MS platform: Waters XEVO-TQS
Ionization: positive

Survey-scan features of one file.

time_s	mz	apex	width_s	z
40	240.138	3.0e7	246	-
40	831.666	2.7e7	111	-
40	832.434	2.7e7	111	-
40	832.370	2.6e7	125	-
40	832.498	2.6e7	94	-
41	240.074	3.0e7	397	-
41	239.882	2.9e7	200	-
41	832.242	2.9e7	114	-
41	240.010	2.8e7	259	-
41	831.730	2.8e7	125	-
41	831.538	2.8e7	97	-
41	831.858	2.6e7	134	-
41	239.818	2.2e7	200	-
41	833.202	2.1e7	122	-
41	832.882	2.1e7	129	-
41	686.371	1.9e7	174	-
43	833.842	2.1e7	26	-
43	833.138	2.1e7	117	-
43	326.177	2.0e7	142	-
43	326.433	2.0e7	175	-
44	326.369	1.8e7	165	-
44	334.756	1.8e7	145	-
44	326.561	1.7e7	5	-
45	239.946	2.6e7	281	-
46	570.387	2.2e7	193	-
46	542.478	2.0e7	231	-
47	459.967	2.2e7	175	-
47	460.287	2.0e7	236	-
47	460.480	1.9e7	185	-
47	388.656	1.9e7	239	-
47	460.543	1.8e7	170	-
48	487.685	4.3e7	180	-
48	487.749	3.4e7	164	-
48	240.330	2.9e7	420	-
48	485.700	2.2e7	62	-
48	460.159	2.0e7	251	-
48	542.094	1.8e7	228	-
48	542.158	1.8e7	231	-
49	487.813	2.6e7	164	-
49	388.592	2.3e7	371	-
49	542.286	1.9e7	229	-
51	460.095	2.1e7	239	-
52	459.839	2.8e7	211	-
53	570.515	2.1e7	199	-
55	570.323	2.0e7	205	-
55	570.259	1.9e7	203	-
55	570.131	1.9e7	215	-
56	305.628	2.7e7	475	-
56	457.663	1.8e7	15	-
57	570.067	1.8e7	185	-
58	240.458	2.7e7	246	-
58	487.877	2.0e7	188	-
60	349.159	1.8e7	220	-
60	348.967	1.8e7	211	-
60	349.287	1.7e7	190	-
61	570.643	1.8e7	143	-
62	570.195	1.9e7	197	-
67	457.663	1.8e7	15	-
69	542.414	1.9e7	294	-
71	513.737	4.1e7	186	-
73	535.949	1.8e7	129	-
74	334.692	3.1e7	386	-
77	268.498	1.9e7	292	-
82	459.903	2.4e7	187	-
82	402.355	1.7e7	188	-
83	402.227	2.1e7	168	-
83	402.163	1.9e7	175	-
83	402.291	1.8e7	188	-
84	240.266	3.0e7	399	-
86	240.202	2.9e7	280	-
86	570.451	1.9e7	239	-
87	240.522	2.1e7	279	-
88	359.594	3.0e7	147	-
90	460.415	2.0e7	248	-
90	402.419	1.8e7	143	-
93	388.528	2.7e7	316	-
94	460.352	2.0e7	281	-
94	516.682	1.9e7	236	-
95	460.223	2.0e7	247	-
96	542.542	1.9e7	189	-
97	457.663	1.9e7	11	-
97	542.222	1.8e7	319	-
107	326.305	1.9e7	161	-
110	686.691	1.7e7	91	-
134	485.700	1.7e7	9	-
136	268.434	2.0e7	401	-
138	362.666	3.5e7	400	-
147	303.644	3.6e7	209	-
228	181.047	3.7e7	288	-
229	263.184	1.9e7	80	-
230	139.817	5.4e7	179	-
230	140.265	4.1e7	177	-
230	139.561	3.5e7	182	-
232	140.201	5.1e7	175	-
232	180.535	1.9e7	218	-
233	181.111	3.8e7	292	-
234	139.625	4.3e7	176	-
235	262.736	1.8e7	93	-
236	140.137	5.5e7	176	-
236	139.689	4.8e7	170	-
